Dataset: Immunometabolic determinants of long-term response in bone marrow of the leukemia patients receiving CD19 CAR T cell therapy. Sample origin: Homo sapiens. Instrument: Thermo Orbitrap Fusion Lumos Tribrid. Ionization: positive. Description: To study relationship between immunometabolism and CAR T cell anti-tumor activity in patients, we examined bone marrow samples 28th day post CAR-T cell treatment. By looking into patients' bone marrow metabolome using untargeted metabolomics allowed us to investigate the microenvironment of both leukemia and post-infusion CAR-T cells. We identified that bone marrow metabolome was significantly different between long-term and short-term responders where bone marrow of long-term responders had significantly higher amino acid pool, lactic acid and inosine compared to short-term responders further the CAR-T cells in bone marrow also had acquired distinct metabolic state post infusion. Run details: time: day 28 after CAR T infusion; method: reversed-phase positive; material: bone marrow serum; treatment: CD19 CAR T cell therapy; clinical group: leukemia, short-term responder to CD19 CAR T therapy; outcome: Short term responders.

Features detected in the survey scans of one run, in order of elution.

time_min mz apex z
1.00 601.3844 4.8e6 -
1.00 745.3463 4.7e6 2
1.00 684.8437 4.6e6 1
1.00 677.3584 3.9e6 2
1.00 1220.7549 3.6e6 -
1.00 643.3650 3.3e6 2
1.00 327.0517 3.2e6 -
1.00 1024.7802 3.0e6 1
1.00 1119.2748 1.9e6 -
1.00 540.8859 1.5e6 -
1.00 719.3393 1.4e6 -
1.00 1161.7654 1.4e6 -
1.00 855.3133 1.3e6 -
1.00 753.3330 1.3e6 -
1.00 516.8745 1.3e6 -
1.00 395.0390 1.2e6 -
1.00 1133.4502 1.2e6 -
1.00 171.0628 1.2e6 -
1.00 394.8740 1.1e6 -
1.00 201.0734 1.0e6 -
1.00 1160.7538 8.8e5 -
1.01 178.2885 5.8e6 -
1.01 969.7978 4.9e6 -
1.01 310.9131 4.7e6 -
1.01 1071.7823 1.9e6 -
1.01 462.8617 1.8e6 -
1.01 448.8872 1.5e6 -
1.02 595.8682 5.7e6 -
1.02 802.8019 4.8e6 -
1.02 794.8147 4.8e6 -
1.02 734.8146 4.8e6 -
1.02 726.8280 4.6e6 -
1.02 666.8273 4.3e6 -
1.02 197.1009 4.0e6 -
1.02 174.9381 4.0e6 -
1.02 561.8743 3.9e6 -
1.02 598.8396 3.9e6 -
1.02 258.8994 1.7e6 -
1.02 195.0992 1.1e6 -
1.02 185.0421 1.0e6 -
1.03 156.0768 5.7e6 -
1.03 170.0924 3.8e6 -
1.03 200.0407 3.3e6 -
1.03 150.0138 3.0e6 -
1.03 189.1599 2.3e6 -
1.03 178.0588 2.1e6 -
1.03 496.8135 1.7e6 -
1.03 284.9949 1.3e6 -
1.03 219.0264 5.8e6 -
1.03 134.0188 5.7e6 -
1.03 208.8909 4.5e6 -
1.03 169.9857 4.3e6 -
1.03 177.0247 4.1e6 -
1.03 151.0478 3.9e6 -
1.03 207.0141 3.6e6 -
1.03 164.9299 3.3e6 -
1.03 152.0317 3.0e6 -
1.03 155.0427 2.5e6 -
1.04 430.6965 2.2e6 -
1.04 105.1102 1.7e6 -
1.04 370.7405 1.5e6 -
1.04 388.7118 1.1e6 -
1.04 390.7088 8.2e5 -
1.05 148.0602 5.0e6 1
1.05 164.0291 4.3e6 -
1.05 120.0653 3.9e6 -
1.05 376.9278 2.0e6 -
1.05 378.9250 2.0e6 1
1.05 143.9879 1.5e6 -
1.05 132.0653 1.3e6 -
1.05 142.0473 9.9e5 -
1.06 318.9695 3.0e6 -
1.06 127.0387 2.2e6 1
1.06 320.9665 2.2e6 1
1.06 192.0241 2.1e6 -
1.06 170.0421 1.6e6 -
1.06 214.0059 1.4e6 -
1.06 227.1249 1.3e6 -
1.06 271.9645 1.2e6 -
1.06 616.9465 8.9e5 -
1.06 163.1091 8.7e5 -
1.06 556.9905 8.5e5 -
1.06 558.9880 7.9e5 -
1.06 288.0745 6.9e5 -
1.07 198.0847 5.6e6 1
1.07 261.0108 5.6e6 1
1.07 325.1123 5.4e6 1
1.07 136.0479 5.1e6 1
1.07 176.1027 4.9e6 -
1.07 159.0762 3.8e6 1
1.07 145.0493 2.5e6 -
1.07 441.0739 2.1e6 1
1.07 499.0324 2.0e6 1
1.07 198.0969 1.8e6 -
1.07 220.0666 1.7e6 -
1.07 205.0676 1.1e6 -
1.07 405.0500 1.1e6 -
1.07 316.1110 1.0e6 -
1.07 614.9492 8.3e5 -
1.07 180.0864 7.2e5 -
